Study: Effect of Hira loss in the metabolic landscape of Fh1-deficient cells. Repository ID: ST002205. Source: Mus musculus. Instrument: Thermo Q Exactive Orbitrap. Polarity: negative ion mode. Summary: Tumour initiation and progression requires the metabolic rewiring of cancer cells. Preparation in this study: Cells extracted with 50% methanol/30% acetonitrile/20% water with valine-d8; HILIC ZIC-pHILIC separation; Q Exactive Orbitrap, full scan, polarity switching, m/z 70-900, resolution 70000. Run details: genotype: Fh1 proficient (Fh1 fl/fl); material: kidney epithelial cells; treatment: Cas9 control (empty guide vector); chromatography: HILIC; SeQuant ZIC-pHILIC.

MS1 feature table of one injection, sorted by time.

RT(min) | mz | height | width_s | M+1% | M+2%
3.34 | 114.025 | 1.4e5 | 6 | - | -
3.36 | 89.022 | 8.1e5 | 10 | - | -
3.36 | 147.045 | 3.2e5 | 6 | - | -
3.36 | 133.032 | 1.8e5 | 14 | - | -
3.38 | 195.906 | 9.2e4 | 65 | - | -
3.38 | 186.975 | 9.0e4 | 6 | - | -
3.40 | 87.009 | 7.3e5 | 23 | - | -
3.40 | 217.053 | 2.1e5 | 12 | - | -
3.40 | 303.998 | 2.0e5 | 48 | - | -
3.40 | 254.883 | 2.0e5 | 20 | - | -
3.40 | 71.014 | 1.8e5 | 25 | - | -
3.40 | 168.067 | 1.4e5 | 8 | - | -
3.42 | 115.021 | 5.7e5 | 13 | - | -
3.42 | 194.906 | 4.7e5 | 67 | - | -
3.42 | 366.964 | 3.0e5 | 9 | - | -
3.42 | 244.064 | 2.1e5 | 9 | - | -
3.42 | 348.954 | 2.0e5 | 10 | - | -
3.42 | 106.041 | 1.3e5 | 13 | - | -
3.42 | 133.087 | 1.1e5 | 50 | - | -
3.42 | 313.932 | 9.8e4 | 9 | - | -
3.44 | 192.998 | 5.4e5 | 13 | - | -
3.44 | 269.980 | 4.0e5 | 10 | - | -
3.44 | 235.073 | 2.8e5 | 9 | - | -
3.44 | 89.029 | 2.5e5 | 9 | - | -
3.44 | 271.976 | 2.4e5 | 7 | - | -
3.44 | 115.921 | 2.1e5 | 10 | - | -
3.44 | 289.986 | 2.0e5 | 10 | - | -
3.44 | 211.009 | 1.8e5 | 15 | - | -
3.44 | 125.900 | 1.8e5 | 10 | - | -
3.44 | 272.973 | 1.5e5 | 7 | - | -
3.44 | 312.973 | 1.4e5 | 8 | - | -
3.44 | 89.019 | 1.4e5 | 13 | - | -
3.44 | 416.016 | 1.3e5 | 6 | - | -
3.44 | 89.031 | 1.2e5 | 9 | - | -
3.44 | 263.095 | 1.1e5 | 8 | - | -
3.44 | 137.987 | 9.8e4 | 7 | - | -
3.44 | 329.125 | 9.6e4 | 8 | - | -
3.46 | 222.045 | 5.9e5 | 8 | - | -
3.46 | 287.990 | 4.6e5 | 8 | - | -
3.46 | 128.031 | 3.6e5 | 13 | - | -
3.46 | 358.078 | 2.7e5 | 8 | - | -
3.46 | 386.183 | 2.6e5 | 13 | - | -
3.46 | 343.064 | 2.6e5 | 10 | - | -
3.46 | 201.058 | 2.2e5 | 8 | - | -
3.46 | 322.042 | 2.2e5 | 10 | - | -
3.46 | 307.167 | 1.7e5 | 20 | - | -
3.46 | 290.983 | 1.4e5 | 5 | - | -
3.46 | 232.925 | 1.4e5 | 6 | - | -
3.46 | 242.104 | 1.3e5 | 19 | - | -
3.46 | 479.222 | 1.3e5 | 9 | - | -
3.46 | 141.003 | 1.1e5 | 13 | - | -
3.46 | 277.109 | 1.0e5 | 10 | - | -
3.46 | 202.073 | 9.8e4 | 7 | - | -
3.46 | 314.141 | 9.7e4 | 8 | - | -
3.46 | 329.152 | 9.6e4 | 7 | - | -
3.46 | 562.222 | 9.5e4 | 5 | - | -
3.48 | 136.992 | 7.2e5 | 64 | - | -
3.48 | 375.160 | 5.2e5 | 9 | 9 | -
3.48 | 351.133 | 4.0e5 | 8 | - | -
3.48 | 315.097 | 3.0e5 | 13 | - | -
3.48 | 165.069 | 2.8e5 | 10 | - | -
3.48 | 342.135 | 2.7e5 | 14 | 24 | -
3.48 | 328.156 | 2.5e5 | 13 | - | -
3.48 | 78.919 | 2.4e5 | 22 | - | -
3.48 | 201.088 | 2.4e5 | 8 | - | -
3.48 | 226.109 | 2.3e5 | 15 | - | -
3.48 | 187.073 | 2.3e5 | 39 | - | -
3.48 | 461.162 | 2.1e5 | 12 | 28 | -
3.48 | 194.119 | 2.0e5 | 5 | - | -
3.48 | 296.114 | 1.9e5 | 20 | - | -
3.48 | 353.116 | 1.6e5 | 10 | - | -
3.48 | 311.170 | 1.6e5 | 7 | - | -
3.48 | 172.993 | 1.6e5 | 12 | - | -
3.48 | 173.093 | 1.4e5 | 9 | - | -
3.48 | 192.067 | 1.4e5 | 8 | - | -
3.48 | 118.051 | 1.4e5 | 20 | - | -
3.48 | 263.024 | 1.4e5 | 8 | - | -
3.48 | 170.102 | 1.3e5 | 14 | - | -
3.48 | 280.079 | 1.3e5 | 9 | - | -
3.48 | 231.088 | 1.2e5 | 5 | - | -
3.48 | 204.065 | 1.2e5 | 10 | - | -
3.48 | 260.060 | 1.2e5 | 9 | - | -
3.48 | 149.097 | 1.0e5 | 40 | - | -
3.48 | 385.151 | 9.8e4 | 12 | - | -
3.48 | 546.283 | 9.5e4 | 5 | - | -
3.48 | 245.067 | 9.2e4 | 15 | - | -
3.50 | 408.142 | 6.6e5 | 7 | 24 | -
3.50 | 184.062 | 6.5e5 | 72 | 13 | -
3.50 | 233.084 | 5.7e5 | 8 | - | -
3.50 | 215.057 | 5.2e5 | 48 | - | -
3.50 | 243.063 | 5.0e5 | 10 | - | -
3.50 | 189.058 | 3.5e5 | 9 | - | -
3.50 | 103.040 | 3.0e5 | 14 | - | -
3.50 | 322.989 | 2.6e5 | 10 | - | -
3.50 | 147.030 | 2.4e5 | 70 | - | -
3.50 | 203.068 | 1.7e5 | 16 | - | -
3.50 | 199.098 | 1.6e5 | 6 | - | -
3.50 | 208.935 | 1.6e5 | 7 | - | -
3.50 | 230.115 | 1.6e5 | 12 | - | -
3.50 | 244.119 | 1.6e5 | 12 | - | -
3.50 | 279.040 | 1.5e5 | 7 | - | -
3.50 | 259.083 | 1.5e5 | 15 | - | -
3.50 | 325.157 | 1.4e5 | 19 | - | -
3.50 | 181.062 | 1.4e5 | 20 | - | -
3.50 | 155.002 | 1.2e5 | 13 | - | -
3.50 | 382.207 | 1.2e5 | 16 | - | -
3.50 | 299.114 | 1.2e5 | 9 | - | -
3.50 | 449.179 | 1.1e5 | 7 | - | -
3.50 | 173.057 | 9.5e4 | 10 | - | -
3.50 | 317.140 | 9.3e4 | 22 | - | -
3.50 | 188.061 | 9.2e4 | 7 | - | -
3.50 | 317.125 | 9.2e4 | 15 | - | -
3.50 | 207.078 | 9.1e4 | 8 | - | -
3.50 | 72.009 | 8.8e4 | 12 | - | -
3.50 | 188.057 | 8.6e4 | 23 | - | -
3.52 | 229.083 | 2.8e5 | 10 | - | -
3.52 | 80.917 | 2.2e5 | 70 | - | -
3.52 | 232.088 | 1.6e5 | 6 | - | -
3.52 | 383.077 | 1.4e5 | 9 | - | -
3.52 | 128.073 | 1.0e5 | 12 | - | -
3.53 | 93.035 | 1.1e6 | 14 | - | -
3.53 | 111.020 | 3.3e5 | 12 | - | -
3.53 | 223.040 | 2.7e5 | 10 | - | -
3.53 | 324.987 | 2.3e5 | 9 | - | -
3.53 | 308.074 | 1.5e5 | 7 | - | -
3.53 | 204.088 | 1.2e5 | 9 | - | -
3.53 | 172.001 | 9.5e4 | 28 | - | -
3.53 | 326.125 | 9.3e4 | 8 | - | -
3.53 | 127.040 | 9.1e4 | 31 | - | -
3.53 | 79.956 | 8.8e4 | 14 | - | -
3.55 | 342.087 | 1.4e5 | 13 | - | -
3.55 | 125.900 | 1.3e5 | 15 | - | -
3.55 | 300.146 | 1.1e5 | 7 | - | -
3.55 | 117.037 | 1.0e5 | 9 | - | -
3.55 | 317.018 | 9.0e4 | 8 | - | -
3.55 | 260.130 | 9.0e4 | 15 | - | -
3.57 | 87.045 | 1.1e6 | 13 | - | -
3.57 | 85.029 | 4.2e5 | 124 | - | -
3.57 | 239.040 | 2.6e5 | 13 | - | -
3.57 | 374.121 | 2.0e5 | 8 | - | -
3.57 | 172.062 | 8.5e4 | 24 | - | -
3.57 | 238.044 | 8.3e4 | 8 | - | -
3.59 | 91.040 | 6.9e5 | 17 | - | -
3.59 | 245.078 | 1.4e5 | 9 | - | -
3.59 | 141.075 | 1.2e5 | 16 | - | -
3.59 | 510.247 | 1.1e5 | 17 | - | -
3.61 | 140.010 | 1.1e5 | 14 | - | -
3.61 | 320.012 | 1.0e5 | 9 | - | -
3.63 | 87.045 | 1.1e6 | 21 | - | -
3.63 | 156.964 | 3.4e5 | 9 | - | -
3.63 | 80.965 | 3.2e5 | 86 | - | -
3.65 | 379.979 | 2.5e5 | 46 | - | -
3.65 | 339.051 | 1.0e5 | 8 | - | -
3.65 | 328.046 | 8.3e4 | 10 | - | -
3.67 | 93.035 | 1.1e6 | 32 | - | -
3.67 | 187.042 | 1.0e6 | 9 | - | -
3.67 | 257.078 | 3.4e5 | 46 | 12 | -
3.69 | 268.947 | 4.3e5 | 8 | - | -
3.69 | 128.031 | 3.3e5 | 16 | - | -
3.69 | 119.035 | 2.9e5 | 30 | - | -
3.69 | 190.016 | 9.0e4 | 28 | - | -
3.71 | 135.031 | 2.7e5 | 9 | - | -
3.71 | 156.989 | 2.2e5 | 8 | - | -
3.71 | 346.924 | 1.1e5 | 7 | - | -
3.71 | 235.040 | 9.8e4 | 10 | - | -
3.71 | 107.934 | 9.2e4 | 21 | - | -
3.73 | 166.062 | 8.5e4 | 7 | - | -
3.77 | 125.900 | 1.2e5 | 8 | - | -
3.79 | 137.025 | 1.1e5 | 17 | - | -
3.79 | 356.172 | 9.5e4 | 15 | - | -
3.81 | 444.200 | 6.7e5 | 15 | - | -
3.81 | 313.932 | 4.4e5 | 15 | - | -
3.81 | 152.003 | 1.9e5 | 14 | - | -
3.81 | 226.084 | 1.4e5 | 14 | - | -
3.82 | 273.077 | 6.8e5 | 10 | 8 | -
3.84 | 193.072 | 2.8e5 | 13 | - | -
3.84 | 247.094 | 1.7e5 | 13 | - | -
3.84 | 484.165 | 9.3e4 | 7 | - | -
3.84 | 209.950 | 8.9e4 | 6 | - | -
3.86 | 235.954 | 1.1e6 | 15 | - | -
3.86 | 445.203 | 1.5e5 | 13 | - | -
3.86 | 237.092 | 1.1e5 | 17 | - | -
3.88 | 465.189 | 1.1e5 | 10 | - | -
3.88 | 222.765 | 9.4e4 | 20 | - | -
3.90 | 213.013 | 5.6e5 | 15 | - | -
3.90 | 127.997 | 3.4e5 | 6 | - | -
3.90 | 449.179 | 2.3e5 | 10 | - | -
3.90 | 236.954 | 1.3e5 | 14 | - | -
3.90 | 295.921 | 9.5e4 | 8 | - | -
3.90 | 327.998 | 9.2e4 | 3 | - | -
3.90 | 300.121 | 8.9e4 | 13 | - | -
3.92 | 130.091 | 8.4e5 | 12 | - | -
3.92 | 130.093 | 4.8e5 | 8 | - | -
3.92 | 280.079 | 4.7e5 | 9 | - | -
3.92 | 128.072 | 2.3e5 | 15 | - | -
3.92 | 96.009 | 1.6e5 | 208 | - | -
3.92 | 135.082 | 1.2e5 | 28 | - | -
3.92 | 418.188 | 1.2e5 | 8 | - | -
3.94 | 191.031 | 3.4e5 | 8 | - | -
3.94 | 158.082 | 3.1e5 | 17 | - | -
